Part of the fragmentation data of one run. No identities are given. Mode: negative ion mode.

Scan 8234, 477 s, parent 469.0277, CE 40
VERY STRONG, above 70% of base peak at m/z 219.751,112.984.
STRONG, 30-70% at m/z 448.992.

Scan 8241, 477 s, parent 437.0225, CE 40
VERY STRONG, above 70% of base peak at m/z 268.236,269.212.
STRONG, 30-70% at m/z 164.927,267.234.
MEDIUM, 10-30% at m/z 152.995,232.914,185.024,78.958,338.114,272.995,174.954,136.932.

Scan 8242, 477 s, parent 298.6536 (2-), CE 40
VERY STRONG, above 70% of base peak at m/z 152.995,218.729.
STRONG, 30-70% at m/z 267.233,278.987,78.958,79.956,218.703,238.994.
MEDIUM, 10-30% at m/z 98.955,259.000,179.936,87.924,224.936,324.956.

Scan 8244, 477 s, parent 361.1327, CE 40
VERY STRONG, above 70% of base peak at m/z 361.132.
MEDIUM, 10-30% at m/z 340.983,300.988,89.023.
WEAK, below 10% at m/z 216.991.

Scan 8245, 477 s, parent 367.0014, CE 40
VERY STRONG, above 70% of base peak at m/z 199.170.
WEAK, below 10% at m/z 78.957,110.983,326.986,346.990,148.093,178.990,329.313,306.982,110.079.

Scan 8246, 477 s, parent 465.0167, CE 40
VERY STRONG, above 70% of base peak at m/z 267.233.
STRONG, 30-70% at m/z 296.268.
MEDIUM, 10-30% at m/z 219.878,78.958,268.236,269.212,397.139,295.264.
WEAK, below 10% at m/z 196.038,59.013,90.932,140.010,418.275,115.919.

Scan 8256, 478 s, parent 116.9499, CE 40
VERY STRONG, above 70% of base peak at m/z 99.925.
MEDIUM, 10-30% at m/z 100.925.

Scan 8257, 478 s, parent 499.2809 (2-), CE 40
VERY STRONG, above 70% of base peak at m/z 218.314.
STRONG, 30-70% at m/z 152.995,158.978,253.218,499.280,255.232.
MEDIUM, 10-30% at m/z 227.202,78.958,226.967,130.982,438.988,303.448,267.232,623.145.

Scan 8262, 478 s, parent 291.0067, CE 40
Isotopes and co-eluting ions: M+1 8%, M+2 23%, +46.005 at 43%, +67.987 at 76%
VERY STRONG, above 70% of base peak at m/z 220.130.
STRONG, 30-70% at m/z 186.999,112.984,207.004,202.992,204.989.
MEDIUM, 10-30% at m/z 86.985,250.993,271.002,166.992,223.020,230.986,78.958,240.989.

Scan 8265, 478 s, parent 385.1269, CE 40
VERY STRONG, above 70% of base peak at m/z 112.984.
MEDIUM, 10-30% at m/z 180.972,248.960.
WEAK, below 10% at m/z 249.153.

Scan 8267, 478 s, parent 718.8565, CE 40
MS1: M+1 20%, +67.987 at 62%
VERY STRONG, above 70% of base peak at m/z 174.955,218.755.
STRONG, 30-70% at m/z 146.960.
MEDIUM, 10-30% at m/z 310.931,242.944,378.919,441.517,382.783,546.467,454.087.
WEAK, below 10% at m/z 333.013,246.163.

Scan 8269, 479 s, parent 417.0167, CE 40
VERY STRONG, above 70% of base peak at m/z 224.817,218.824.
STRONG, 30-70% at m/z 396.993,417.018,218.862,269.068,336.999.

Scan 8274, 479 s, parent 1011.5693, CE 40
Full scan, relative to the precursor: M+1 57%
VERY STRONG, above 70% of base peak at m/z 152.995,78.958.
MEDIUM, 10-30% at m/z 253.217,1011.571,267.233,546.282,560.298.
WEAK, below 10% at m/z 96.968.

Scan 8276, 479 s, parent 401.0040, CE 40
VERY STRONG, above 70% of base peak at m/z 112.985,340.987.
STRONG, 30-70% at m/z 248.997.
MEDIUM, 10-30% at m/z 56.080,256.990,290.021,84.944.

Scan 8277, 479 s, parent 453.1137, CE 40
VERY STRONG, above 70% of base peak at m/z 112.984.
STRONG, 30-70% at m/z 225.185,248.960.
MEDIUM, 10-30% at m/z 180.972,249.153,152.994.
WEAK, below 10% at m/z 78.958,219.877,317.140,316.949.

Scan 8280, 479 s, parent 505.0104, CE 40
VERY STRONG, above 70% of base peak at m/z 253.217,267.233.
STRONG, 30-70% at m/z 152.995,78.958.
MEDIUM, 10-30% at m/z 218.168,164.927.
WEAK, below 10% at m/z 224.809,232.913,174.957,485.014,254.222,436.249,218.208,432.823.

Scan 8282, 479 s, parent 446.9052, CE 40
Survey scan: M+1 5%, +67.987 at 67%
VERY STRONG, above 70% of base peak at m/z 174.955.
STRONG, 30-70% at m/z 146.960,242.943.
WEAK, below 10% at m/z 310.933,379.109,152.994,249.154,118.965.

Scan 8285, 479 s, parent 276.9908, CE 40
VERY STRONG, above 70% of base peak at m/z 218.894.
STRONG, 30-70% at m/z 233.154,192.988,256.982.
MEDIUM, 10-30% at m/z 209.004,228.989,233.191,212.995,229.157,273.811,188.996,145.007,55.960,199.828.

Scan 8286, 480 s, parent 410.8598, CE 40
VERY STRONG, above 70% of base peak at m/z 213.185.
STRONG, 30-70% at m/z 206.897.
MEDIUM, 10-30% at m/z 274.886,78.958,243.198,59.013.
WEAK, below 10% at m/z 138.910,373.844,140.011,350.986,269.299,267.755,191.016,160.993.

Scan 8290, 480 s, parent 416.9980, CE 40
VERY STRONG, above 70% of base peak at m/z 416.995.
STRONG, 30-70% at m/z 376.988,396.987,78.958,278.984,97.106.
MEDIUM, 10-30% at m/z 90.110.

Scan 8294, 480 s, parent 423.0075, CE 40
VERY STRONG, above 70% of base peak at m/z 225.185.
MEDIUM, 10-30% at m/z 226.189,78.958,218.229.
WEAK, below 10% at m/z 196.037,255.232,152.995,140.011,254.222.

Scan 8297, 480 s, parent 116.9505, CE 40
VERY STRONG, above 70% of base peak at m/z 99.925.
MEDIUM, 10-30% at m/z 100.925.
WEAK, below 10% at m/z 116.948.

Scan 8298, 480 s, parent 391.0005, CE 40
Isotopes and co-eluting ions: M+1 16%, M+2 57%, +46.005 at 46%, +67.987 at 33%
VERY STRONG, above 70% of base peak at m/z 390.997,221.296.
STRONG, 30-70% at m/z 266.988,216.990,279.552.
MEDIUM, 10-30% at m/z 117.664,320.475,91.237,82.792.

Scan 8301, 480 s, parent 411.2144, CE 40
VERY STRONG, above 70% of base peak at m/z 206.897,243.196,214.189,59.013,274.885.
STRONG, 30-70% at m/z 78.958,390.980,138.909,167.013.
MEDIUM, 10-30% at m/z 213.186,370.994,178.901,156.919,273.995.

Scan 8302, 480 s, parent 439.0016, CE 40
VERY STRONG, above 70% of base peak at m/z 224.805.
STRONG, 30-70% at m/z 302.141,78.069,68.878.

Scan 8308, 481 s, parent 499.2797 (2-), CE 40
VERY STRONG, above 70% of base peak at m/z 158.978,253.218,152.995,221.796,255.233.
STRONG, 30-70% at m/z 499.279,227.201,226.965,267.233,130.983.
MEDIUM, 10-30% at m/z 78.958,479.000,438.988,293.906.

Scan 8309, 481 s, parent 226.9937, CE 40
VERY STRONG, above 70% of base peak at m/z 158.977,130.982.
MEDIUM, 10-30% at m/z 220.050,114.987,102.987,86.993,142.991,226.993.
WEAK, below 10% at m/z 162.998,70.998,178.992,92.994,206.987,131.985.

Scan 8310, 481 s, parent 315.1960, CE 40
VERY STRONG, above 70% of base peak at m/z 315.196.
STRONG, 30-70% at m/z 218.097.
MEDIUM, 10-30% at m/z 110.974,218.070.
WEAK, below 10% at m/z 266.985,294.981,178.947,178.963,216.989,150.953,274.996,225.144.

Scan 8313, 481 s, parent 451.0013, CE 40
VERY STRONG, above 70% of base peak at m/z 253.217.
STRONG, 30-70% at m/z 283.264,78.958.
MEDIUM, 10-30% at m/z 110.974,254.220,314.979,178.947,224.800.

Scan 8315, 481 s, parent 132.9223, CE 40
VERY STRONG, above 70% of base peak at m/z 115.919.
MEDIUM, 10-30% at m/z 132.922.
WEAK, below 10% at m/z 116.919,117.917,100.932.

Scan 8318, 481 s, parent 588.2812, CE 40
VERY STRONG, above 70% of base peak at m/z 112.984.
STRONG, 30-70% at m/z 248.960,588.281.
MEDIUM, 10-30% at m/z 218.130,316.948,180.972,218.157.
WEAK, below 10% at m/z 336.145,266.104,221.117,204.102,225.186,243.966,78.958.

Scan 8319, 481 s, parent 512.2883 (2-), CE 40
VERY STRONG, above 70% of base peak at m/z 267.233,152.995,253.217.
STRONG, 30-70% at m/z 218.528,218.555,78.958,512.284.
MEDIUM, 10-30% at m/z 771.362,985.672,228.241,789.425,311.534,321.976,129.016.

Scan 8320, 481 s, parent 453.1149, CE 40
VERY STRONG, above 70% of base peak at m/z 225.185.
STRONG, 30-70% at m/z 112.984.
MEDIUM, 10-30% at m/z 152.995,248.960,78.958,180.972.
WEAK, below 10% at m/z 218.900,249.152,316.946.

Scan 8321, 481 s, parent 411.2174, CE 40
VERY STRONG, above 70% of base peak at m/z 214.189,206.897.
STRONG, 30-70% at m/z 274.885,243.196,78.958,59.013,213.185.
MEDIUM, 10-30% at m/z 156.919,330.983,350.986,302.984,329.786,238.233,138.909.

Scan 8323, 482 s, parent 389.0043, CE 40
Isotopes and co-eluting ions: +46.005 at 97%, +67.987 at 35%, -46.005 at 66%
VERY STRONG, above 70% of base peak at m/z 116.928,300.990.
STRONG, 30-70% at m/z 206.897,66.016,285.221,118.138.

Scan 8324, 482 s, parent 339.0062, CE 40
VERY STRONG, above 70% of base peak at m/z 271.227,278.987,96.959.
STRONG, 30-70% at m/z 298.994,186.998,250.995,141.185,75.048.

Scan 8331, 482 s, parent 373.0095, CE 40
VERY STRONG, above 70% of base peak at m/z 304.915,174.956.
STRONG, 30-70% at m/z 248.996,352.990,228.989,218.256,146.960,332.998,312.992,264.989,190.174.

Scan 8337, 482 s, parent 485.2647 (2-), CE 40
VERY STRONG, above 70% of base peak at m/z 218.354.
STRONG, 30-70% at m/z 227.201,253.218,78.958,152.995.
MEDIUM, 10-30% at m/z 485.266,180.895.
WEAK, below 10% at m/z 684.453,260.836,216.665,394.313,81.722,215.300,398.044.

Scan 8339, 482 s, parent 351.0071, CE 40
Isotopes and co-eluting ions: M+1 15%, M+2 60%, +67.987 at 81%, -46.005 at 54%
VERY STRONG, above 70% of base peak at m/z 290.986,330.999.
STRONG, 30-70% at m/z 206.986,59.054,345.708,73.945,226.821.

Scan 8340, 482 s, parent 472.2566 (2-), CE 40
VERY STRONG, above 70% of base peak at m/z 219.067,227.202.
STRONG, 30-70% at m/z 152.995.
MEDIUM, 10-30% at m/z 472.261,442.812,68.957,122.603,150.691,106.655,159.737,139.530,69.476.

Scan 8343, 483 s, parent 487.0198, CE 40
VERY STRONG, above 70% of base peak at m/z 255.232,152.995,78.958,227.201.
STRONG, 30-70% at m/z 452.078,271.322,302.987,116.983,73.917.

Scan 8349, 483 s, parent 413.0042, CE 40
VERY STRONG, above 70% of base peak at m/z 221.222,221.248.
STRONG, 30-70% at m/z 392.988,352.983.

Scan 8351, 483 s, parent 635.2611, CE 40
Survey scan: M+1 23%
VERY STRONG, above 70% of base peak at m/z 78.958,152.995.
STRONG, 30-70% at m/z 171.005.
MEDIUM, 10-30% at m/z 635.263,407.224,158.978.
WEAK, below 10% at m/z 132.008,232.976,236.116,52.968.

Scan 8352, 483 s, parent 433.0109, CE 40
VERY STRONG, above 70% of base peak at m/z 219.157.
MEDIUM, 10-30% at m/z 240.990,365.279.

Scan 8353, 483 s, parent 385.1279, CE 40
VERY STRONG, above 70% of base peak at m/z 112.984.
MEDIUM, 10-30% at m/z 248.960,180.972.
WEAK, below 10% at m/z 249.152.

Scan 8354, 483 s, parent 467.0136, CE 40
VERY STRONG, above 70% of base peak at m/z 219.771.
STRONG, 30-70% at m/z 269.213,219.745.
MEDIUM, 10-30% at m/z 270.215,315.033,302.988,92.928,59.013,78.958,186.914,64.985.

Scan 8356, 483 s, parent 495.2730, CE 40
VERY STRONG, above 70% of base peak at m/z 267.234.
STRONG, 30-70% at m/z 112.984,495.276,152.995.
MEDIUM, 10-30% at m/z 290.950,222.961,86.985,78.958,283.811,274.185,342.960,123.992.

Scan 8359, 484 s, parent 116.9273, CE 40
VERY STRONG, above 70% of base peak at m/z 116.928.
MEDIUM, 10-30% at m/z 99.925.
WEAK, below 10% at m/z 100.925.

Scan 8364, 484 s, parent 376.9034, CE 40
VERY STRONG, above 70% of base peak at m/z 219.029,104.953.
STRONG, 30-70% at m/z 219.003,276.990.
MEDIUM, 10-30% at m/z 112.985,296.993,206.873,240.929.

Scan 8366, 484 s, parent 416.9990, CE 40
VERY STRONG, above 70% of base peak at m/z 219.965.
MEDIUM, 10-30% at m/z 416.993,242.776,246.836.

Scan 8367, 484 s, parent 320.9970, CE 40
VERY STRONG, above 70% of base peak at m/z 116.927.
MEDIUM, 10-30% at m/z 300.989,152.995,252.988,78.957,60.954,264.790,257.007,164.994,180.195.

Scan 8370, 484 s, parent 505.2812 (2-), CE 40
VERY STRONG, above 70% of base peak at m/z 253.217,267.233,505.280,152.995.
MEDIUM, 10-30% at m/z 78.958,219.037,743.329.
WEAK, below 10% at m/z 757.351,196.037,268.237,254.221,589.324,603.349,164.926.

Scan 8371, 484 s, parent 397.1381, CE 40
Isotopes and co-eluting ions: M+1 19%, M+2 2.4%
VERY STRONG, above 70% of base peak at m/z 397.138.
MEDIUM, 10-30% at m/z 167.087,217.771,381.106.
WEAK, below 10% at m/z 90.932,192.927,78.957,229.043,146.922,115.919,367.090,102.932,240.989,316.983.

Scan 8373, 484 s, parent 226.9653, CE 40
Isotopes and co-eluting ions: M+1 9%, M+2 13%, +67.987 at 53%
VERY STRONG, above 70% of base peak at m/z 158.977,130.982.
MEDIUM, 10-30% at m/z 114.988,102.987.
WEAK, below 10% at m/z 86.993,142.991,162.997,70.998,178.992,206.986,159.979,92.995,187.000.

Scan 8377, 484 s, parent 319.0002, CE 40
VERY STRONG, above 70% of base peak at m/z 112.985,218.803,218.776,278.988.
STRONG, 30-70% at m/z 114.989,298.992,251.151.
MEDIUM, 10-30% at m/z 136.894,238.993,214.994,206.140,230.988,235.002.

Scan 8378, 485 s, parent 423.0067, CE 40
VERY STRONG, above 70% of base peak at m/z 225.185.
STRONG, 30-70% at m/z 219.181.
MEDIUM, 10-30% at m/z 78.958,255.233,226.190,152.994,254.220,196.038.
WEAK, below 10% at m/z 227.202,278.986,133.046,105.060,90.858.

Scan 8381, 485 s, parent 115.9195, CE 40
VERY STRONG, above 70% of base peak at m/z 115.920.
STRONG, 30-70% at m/z 99.925.
WEAK, below 10% at m/z 100.925.

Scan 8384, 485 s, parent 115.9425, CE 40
VERY STRONG, above 70% of base peak at m/z 99.925.
WEAK, below 10% at m/z 100.925.

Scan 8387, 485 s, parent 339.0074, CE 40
VERY STRONG, above 70% of base peak at m/z 271.227.
STRONG, 30-70% at m/z 278.986.
MEDIUM, 10-30% at m/z 116.995,171.101,151.941,69.897,78.972.

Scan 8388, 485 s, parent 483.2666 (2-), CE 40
VERY STRONG, above 70% of base peak at m/z 219.173.
STRONG, 30-70% at m/z 78.958,227.201,267.233,219.147.
MEDIUM, 10-30% at m/z 483.269,737.702,337.441,343.715,402.981,199.100,94.854,93.073,69.618.

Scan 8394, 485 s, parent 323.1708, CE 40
VERY STRONG, above 70% of base peak at m/z 277.166,283.002,302.986.
STRONG, 30-70% at m/z 262.996,216.988,198.999,178.992,219.006,129.826.

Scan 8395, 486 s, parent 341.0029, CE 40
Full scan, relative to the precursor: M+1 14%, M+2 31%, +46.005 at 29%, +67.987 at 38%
VERY STRONG, above 70% of base peak at m/z 78.958,252.989.
STRONG, 30-70% at m/z 300.993,236.996,216.989,280.982,169.006,193.246,102.064.

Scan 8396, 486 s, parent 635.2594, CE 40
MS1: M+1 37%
VERY STRONG, above 70% of base peak at m/z 78.958,152.995.
STRONG, 30-70% at m/z 220.834,171.005.
MEDIUM, 10-30% at m/z 635.261,407.219,96.968.
WEAK, below 10% at m/z 158.979,343.267,296.698,294.954,255.047,71.897.

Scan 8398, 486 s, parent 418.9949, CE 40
VERY STRONG, above 70% of base peak at m/z 418.998,378.980,398.992.
STRONG, 30-70% at m/z 255.004,338.989,115.920,228.990,115.155,178.991.

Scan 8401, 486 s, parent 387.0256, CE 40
VERY STRONG, above 70% of base peak at m/z 112.984.
STRONG, 30-70% at m/z 224.806,219.118,366.982,282.982,114.989,224.827,346.993,202.993,342.885,219.165.
MEDIUM, 10-30% at m/z 326.990.

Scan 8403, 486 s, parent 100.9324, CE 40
VERY STRONG, above 70% of base peak at m/z 100.932.
WEAK, below 10% at m/z 85.999,83.929.

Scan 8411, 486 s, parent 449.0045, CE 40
VERY STRONG, above 70% of base peak at m/z 251.202,281.248.
STRONG, 30-70% at m/z 388.985.
MEDIUM, 10-30% at m/z 178.880,200.114,92.960.

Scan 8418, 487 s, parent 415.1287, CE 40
VERY STRONG, above 70% of base peak at m/z 415.128.
STRONG, 30-70% at m/z 185.077.
MEDIUM, 10-30% at m/z 221.850.
WEAK, below 10% at m/z 399.097,78.958,374.994.

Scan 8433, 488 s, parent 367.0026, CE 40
VERY STRONG, above 70% of base peak at m/z 199.170.
STRONG, 30-70% at m/z 218.013,217.986.
MEDIUM, 10-30% at m/z 346.990,326.986,78.958,230.795,313.727,128.994,53.068,68.970.

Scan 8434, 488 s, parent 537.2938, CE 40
VERY STRONG, above 70% of base peak at m/z 227.200,152.995.
STRONG, 30-70% at m/z 217.981,537.298,265.149.
MEDIUM, 10-30% at m/z 96.959,218.034,224.821,112.985,78.958,233.241,126.980,66.966.

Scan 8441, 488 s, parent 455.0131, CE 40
VERY STRONG, above 70% of base peak at m/z 112.984,152.995,226.189,225.185,290.987.
STRONG, 30-70% at m/z 91.926.

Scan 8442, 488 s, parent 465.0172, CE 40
VERY STRONG, above 70% of base peak at m/z 267.232.
STRONG, 30-70% at m/z 296.267,218.870.
MEDIUM, 10-30% at m/z 78.958,268.237,297.243.
WEAK, below 10% at m/z 295.264,115.919,249.174,232.884,90.933,130.943,291.732.

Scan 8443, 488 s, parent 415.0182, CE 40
VERY STRONG, above 70% of base peak at m/z 185.078.
STRONG, 30-70% at m/z 218.836.
MEDIUM, 10-30% at m/z 399.096,218.862,78.958,375.005.
WEAK, below 10% at m/z 167.086.

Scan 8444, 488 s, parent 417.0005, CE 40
VERY STRONG, above 70% of base peak at m/z 349.243,396.999,391.702,205.007,376.992,108.926.

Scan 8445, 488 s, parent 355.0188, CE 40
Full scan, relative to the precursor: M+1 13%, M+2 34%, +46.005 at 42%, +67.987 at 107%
VERY STRONG, above 70% of base peak at m/z 224.809,334.988,268.982,350.235,151.843,190.992,127.893.
STRONG, 30-70% at m/z 50.903,296.185.

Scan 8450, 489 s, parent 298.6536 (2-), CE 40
VERY STRONG, above 70% of base peak at m/z 218.217.
STRONG, 30-70% at m/z 152.995,278.983,267.233,184.015,183.012,78.958.
MEDIUM, 10-30% at m/z 79.956,238.993,98.955,185.007,237.223,190.992,112.641.

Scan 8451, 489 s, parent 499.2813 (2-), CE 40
VERY STRONG, above 70% of base peak at m/z 220.014.
STRONG, 30-70% at m/z 152.995,253.217,255.233,158.978,226.965.
MEDIUM, 10-30% at m/z 227.201,267.233,290.987,223.595,212.467,298.300,431.032,258.930.

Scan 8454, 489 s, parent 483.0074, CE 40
VERY STRONG, above 70% of base peak at m/z 227.201.
STRONG, 30-70% at m/z 152.994,267.235,198.162,304.933,253.216.

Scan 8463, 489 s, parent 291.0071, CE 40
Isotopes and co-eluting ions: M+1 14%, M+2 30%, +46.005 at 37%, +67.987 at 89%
VERY STRONG, above 70% of base peak at m/z 186.998,220.127.
STRONG, 30-70% at m/z 112.984,166.992,207.005,250.993.
MEDIUM, 10-30% at m/z 223.020,86.985,222.997,183.006,204.988,62.056,102.934.

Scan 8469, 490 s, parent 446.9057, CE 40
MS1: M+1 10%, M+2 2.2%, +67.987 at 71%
VERY STRONG, above 70% of base peak at m/z 174.955.
STRONG, 30-70% at m/z 146.960,242.943.
WEAK, below 10% at m/z 310.931,118.965,163.817,426.999.

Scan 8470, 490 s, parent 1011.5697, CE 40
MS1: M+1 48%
VERY STRONG, above 70% of base peak at m/z 152.995,78.958.
STRONG, 30-70% at m/z 1011.573.
MEDIUM, 10-30% at m/z 267.233,253.217,546.283,560.300.
WEAK, below 10% at m/z 96.968.

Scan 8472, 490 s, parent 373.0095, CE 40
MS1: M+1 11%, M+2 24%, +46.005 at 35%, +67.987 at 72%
VERY STRONG, above 70% of base peak at m/z 174.955,304.912,146.960.
STRONG, 30-70% at m/z 228.989,352.986,312.989,266.987,248.995,332.998,210.234,216.990,139.139,104.910.

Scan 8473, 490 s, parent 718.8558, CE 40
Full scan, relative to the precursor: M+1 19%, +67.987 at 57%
VERY STRONG, above 70% of base peak at m/z 174.955.
STRONG, 30-70% at m/z 146.960.
MEDIUM, 10-30% at m/z 310.932,378.923,242.944,499.807,253.218,176.062,158.062.

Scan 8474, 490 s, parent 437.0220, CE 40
VERY STRONG, above 70% of base peak at m/z 239.201.
STRONG, 30-70% at m/z 268.236.
MEDIUM, 10-30% at m/z 218.236,240.205,267.234,78.958,269.213.
WEAK, below 10% at m/z 218.262,164.927,252.990,269.241,376.986,290.985,133.133.

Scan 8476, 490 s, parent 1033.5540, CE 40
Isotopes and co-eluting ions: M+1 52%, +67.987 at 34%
VERY STRONG, above 70% of base peak at m/z 152.995,78.958.
STRONG, 30-70% at m/z 267.233,253.217,1033.553.
WEAK, below 10% at m/z 560.302,348.827,196.768,406.874,546.289,401.069,96.968.

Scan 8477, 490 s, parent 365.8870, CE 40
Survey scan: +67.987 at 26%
VERY STRONG, above 70% of base peak at m/z 297.153.
STRONG, 30-70% at m/z 103.919,87.924.
MEDIUM, 10-30% at m/z 298.154,297.898.

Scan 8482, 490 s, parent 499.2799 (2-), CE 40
VERY STRONG, above 70% of base peak at m/z 219.699,158.978,255.233.
STRONG, 30-70% at m/z 152.995,253.217,499.278,227.200,267.235.
MEDIUM, 10-30% at m/z 314.986,226.965,78.958,733.959,294.951,130.983.

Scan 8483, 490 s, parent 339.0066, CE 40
VERY STRONG, above 70% of base peak at m/z 271.229,278.987,318.990.
STRONG, 30-70% at m/z 250.996,96.958,125.938,234.785.

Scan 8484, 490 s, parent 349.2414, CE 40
VERY STRONG, above 70% of base peak at m/z 349.241,96.959.
MEDIUM, 10-30% at m/z 217.751,328.986,288.990.
WEAK, below 10% at m/z 233.759,123.875,332.995,128.994.

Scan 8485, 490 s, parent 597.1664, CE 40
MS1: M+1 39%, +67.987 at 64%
VERY STRONG, above 70% of base peak at m/z 225.185.
STRONG, 30-70% at m/z 393.207.
MEDIUM, 10-30% at m/z 112.984,461.195,78.957,413.015,263.972,87.999.

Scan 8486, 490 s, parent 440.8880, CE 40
VERY STRONG, above 70% of base peak at m/z 174.956,304.914.
STRONG, 30-70% at m/z 146.960,316.984.
MEDIUM, 10-30% at m/z 73.963,425.515,137.054.

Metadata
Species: Edwardsiella tarda
Mass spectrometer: Agilent 6470A
This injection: material: Bacterial cells; time: 5 h; medium: M9 minimal medium; treatment: exogenous L-arginine; strain: ATCC 15947; chromatography: Normal phase; Agilent ZORBAX Eclipse Plus C18 (100 x 2.1 mm, 3.5 µm)
Project: Impact of Exogenous Arginine Addition on the Bacterial Metabolome
